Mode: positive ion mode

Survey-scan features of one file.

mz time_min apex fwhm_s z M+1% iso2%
449.081 3.32 2.2e2 8 1 31 -
231.162 3.35 2.4e2 4 - - -
190.048 3.37 8.4e1 4 - - -
611.123 3.52 1.2e2 3 - - -
347.113 3.55 1.2e2 3 - - -
438.162 3.57 8.4e1 4 - - -
581.101 3.60 4.6e3 3 1 36 11
613.086 3.60 9.6e1 3 1 26 -
580.097 3.60 9.3e1 3 - - -
1161.193 3.61 1.3e2 3 - - -
438.167 3.63 1.3e2 4 - - -
727.147 3.66 1.5e2 3 - - -
444.188 3.67 8.3e1 2 1 32 -
595.122 3.77 5.5e2 3 1 26 -
1741.258 3.79 5.3e2 4 1 98 49
1214.093 3.79 1.4e2 3 1 101 54
581.681 3.79 8.4e1 3 - - -
582.109 3.80 5.4e3 4 1 37 9
1161.187 3.80 5.4e2 3 1 61 28
583.816 3.80 1.6e2 5 - - -
584.487 3.80 9.6e1 5 - - -
563.099 3.81 3.3e2 4 - - -
582.646 3.81 1.9e2 3 - - -
583.630 3.81 1.4e2 2 - - -
597.105 3.81 9.5e1 3 1 41 -
579.094 3.81 2.7e2 4 - - -
613.099 3.81 2.0e2 8 1 36 12
408.159 3.85 1.4e2 3 - - -
637.088 3.86 9.3e1 3 - - -
1146.192 3.88 1.1e2 3 - - -
1709.281 3.88 9.6e1 2 1 82 -
566.117 3.89 3.2e3 3 1 31 -
547.103 3.89 2.9e2 3 - - -
1129.196 3.89 1.8e2 2 - - -
548.115 3.89 9.9e1 2 - - -
233.079 3.90 1.1e2 3 - - -
612.121 3.92 3.5e3 3 1 34 9
615.117 3.92 1.0e2 3 - - -
449.080 3.93 2.5e2 4 1 25 -
610.109 3.93 2.1e2 4 - - -
664.023 3.93 1.6e2 3 - - -
665.031 3.93 1.5e2 3 1 29 27
643.106 3.93 1.2e2 4 - - -
609.099 3.93 1.0e2 3 - - -
1275.121 3.93 8.9e1 3 - - -
757.163 3.97 2.1e2 3 - - -
727.154 3.97 4.4e2 3 - - -
291.161 3.98 8.3e1 3 - - -
595.120 4.00 2.2e2 3 - - -
653.259 4.03 1.3e2 3 - - -
1184.117 4.05 8.8e1 4 1 67 -
1693.785 4.05 8.1e1 3 - - -
1151.189 4.05 7.9e1 5 - - -
566.104 4.06 6.3e3 2 - - -
567.115 4.06 2.9e3 4 1 18 -
1693.285 4.06 1.1e3 3 1 86 46
565.801 4.06 1.0e3 3 - - -
547.104 4.06 8.5e2 4 1 32 8
1129.202 4.06 6.8e2 4 1 57 23
566.819 4.06 3.8e2 3 - - -
567.790 4.06 3.3e2 3 - - -
566.636 4.06 3.2e2 3 - - -
568.277 4.06 2.0e2 2 - - -
1975.334 4.06 1.9e2 3 2 204 -
567.472 4.06 1.6e2 3 - - -
245.179 4.06 1.6e2 3 - - -
1746.191 4.06 8.4e1 4 1 143 -
548.104 4.07 2.5e2 5 1 29 -
565.675 4.07 2.3e2 3 - - -
1182.108 4.08 1.7e2 4 1 96 -
339.053 4.09 1.2e2 4 - - -
727.156 4.09 9.5e1 3 1 48 -
611.119 4.11 1.8e2 4 1 37 -
449.072 4.12 2.3e3 2 - - -
450.082 4.12 6.6e2 3 - - -
618.026 4.14 8.0e1 6 - - -
587.096 4.15 1.1e2 6 - - -
565.082 4.16 6.7e3 2 - - -
566.116 4.16 4.5e3 6 1 33 7
547.104 4.16 5.4e2 4 1 29 8
1129.202 4.16 2.7e2 4 1 58 -
1693.292 4.16 2.5e2 3 1 83 -
1182.108 4.16 1.5e2 5 1 116 -
618.015 4.16 9.4e1 8 - - -
592.069 4.16 9.4e1 4 2 43 -
1747.182 4.16 9.1e1 4 - - -
567.484 4.16 9.1e1 4 - - -
1183.100 4.17 1.4e2 4 - - -
595.120 4.22 2.3e3 4 - - -
463.090 4.24 1.5e3 3 1 28 7
445.088 4.24 1.4e2 4 - - -
237.185 4.25 9.2e1 4 - - -
617.104 4.28 1.1e2 4 - - -
596.123 4.29 6.0e3 4 1 39 10
433.084 4.29 6.9e2 3 - - -
596.676 4.29 2.1e2 4 - - -
434.094 4.29 1.6e2 4 - - -
595.696 4.29 9.3e1 2 - - -
648.029 4.30 2.0e2 6 - - -
1242.120 4.30 1.9e2 3 1 105 46
649.036 4.30 1.8e2 4 1 35 -
599.142 4.30 1.1e2 4 - - -
480.191 4.34 5.2e2 3 - - -
566.117 4.38 1.4e2 4 - - -
395.070 4.38 1.1e2 2 - - -
757.136 4.39 2.1e3 3 1 36 13
179.068 4.39 2.6e2 2 - - -
197.078 4.39 1.5e2 4 1 14 -
105.038 4.39 1.0e2 2 - - -
787.144 4.41 1.5e3 3 1 42 14
679.046 4.41 1.4e2 4 1 44 38
626.134 4.42 4.9e3 3 1 35 8
482.205 4.42 5.3e2 4 1 31 -
463.094 4.42 3.1e2 2 1 22 -
1302.143 4.42 1.2e2 3 - - -
627.713 4.42 1.1e2 4 - - -
678.034 4.43 1.8e2 3 - - -
647.104 4.43 1.0e2 3 1 39 45
535.104 4.45 2.5e3 3 1 31 6
480.192 4.46 4.0e2 3 1 30 -
579.128 4.48 4.9e2 3 1 32 16
496.185 4.49 9.6e1 3 - - -
482.207 4.51 2.7e2 3 - - -
279.162 4.55 1.3e2 3 - - -
433.084 4.56 9.4e2 4 - - -
609.147 4.57 9.0e1 4 - - -
496.185 4.57 8.6e1 4 - - -
757.136 4.57 1.4e2 3 - - -
158.962 4.59 9.3e1 57 - - -
347.150 4.62 2.3e2 4 1 18 -
581.111 4.62 2.0e2 3 1 36 -
363.124 4.62 8.1e1 3 - - -
370.225 4.63 1.0e2 4 - - -
163.133 4.63 8.0e1 4 - - -
503.159 4.65 3.3e2 3 - - -
311.116 4.65 1.1e2 3 - - -
341.121 4.65 8.0e1 3 - - -
593.107 4.66 2.3e2 3 - - -
757.140 4.66 1.4e2 3 1 52 18
609.115 4.67 2.2e2 4 - - -
147.044 4.68 3.3e2 3 1 14 -
165.053 4.68 9.0e1 3 - - -
447.096 4.69 1.8e3 3 1 29 -
429.091 4.70 2.2e2 4 - - -
463.093 4.72 4.7e2 3 1 25 -
449.077 4.74 1.2e3 3 1 28 -
669.113 4.74 1.0e3 3 1 28 -
655.133 4.75 1.2e2 4 - - -
479.089 4.76 2.8e2 4 1 24 -
479.085 4.77 2.5e2 4 1 27 -
521.060 4.78 1.8e2 3 1 26 -
521.054 4.79 1.6e2 3 1 30 -
596.128 4.80 8.3e1 23 - - -
147.044 4.84 1.8e2 3 - - -
801.157 4.85 4.5e3 3 1 39 11
804.156 4.85 1.7e2 4 - - -
479.093 4.85 1.1e2 4 - - -
477.106 4.85 1.0e3 3 1 29 -
459.096 4.85 9.5e1 3 - - -
741.144 4.86 4.4e3 3 1 37 12
331.065 4.87 4.5e2 3 - - -
493.101 4.87 4.1e2 4 1 26 -
565.116 4.87 1.1e2 4 1 26 -
772.153 4.88 3.6e3 4 1 32 8
493.098 4.88 3.2e2 5 1 33 -
825.065 4.88 9.0e1 4 1 38 -
824.064 4.88 8.3e1 3 - - -
655.134 4.90 6.4e2 2 - - -
347.059 4.91 1.8e2 3 - - -
385.110 4.91 1.0e2 4 1 26 -
567.123 4.96 1.4e2 3 - - -
579.125 4.96 1.2e2 3 - - -
700.132 4.99 9.0e1 3 1 45 -
639.143 5.03 7.2e2 3 1 28 10
609.135 5.06 2.5e2 3 - - -
347.060 5.08 1.4e2 4 - - -
509.093 5.09 1.3e2 3 - - -
577.110 5.10 2.1e3 3 1 33 -
442.200 5.10 1.5e2 3 - - -
447.158 5.11 2.7e2 3 1 20 -
307.094 5.11 1.6e2 3 - - -
470.234 5.11 8.2e1 2 - - -
625.130 5.12 7.4e2 3 1 33 -
307.088 5.12 1.6e2 3 - - -
741.144 5.12 5.8e2 3 1 37 13
787.148 5.13 2.2e2 4 1 43 -
569.148 5.13 1.6e2 3 - - -
596.123 5.13 1.2e2 3 - - -
771.151 5.16 3.9e2 4 1 42 15
801.156 5.16 9.2e1 3 - - -
639.144 5.17 2.5e2 3 1 32 -
433.088 5.20 1.9e2 3 - - -
875.152 5.23 1.1e2 3 1 51 -
588.036 5.28 9.2e1 5 1 25 -
494.093 5.29 2.3e3 3 - - -
985.175 5.29 2.1e3 3 1 50 17
495.108 5.29 7.2e2 4 - - -
331.066 5.29 1.4e2 4 1 16 -
1039.078 5.29 1.0e2 4 1 49 -
1531.157 5.29 8.3e1 3 - - -
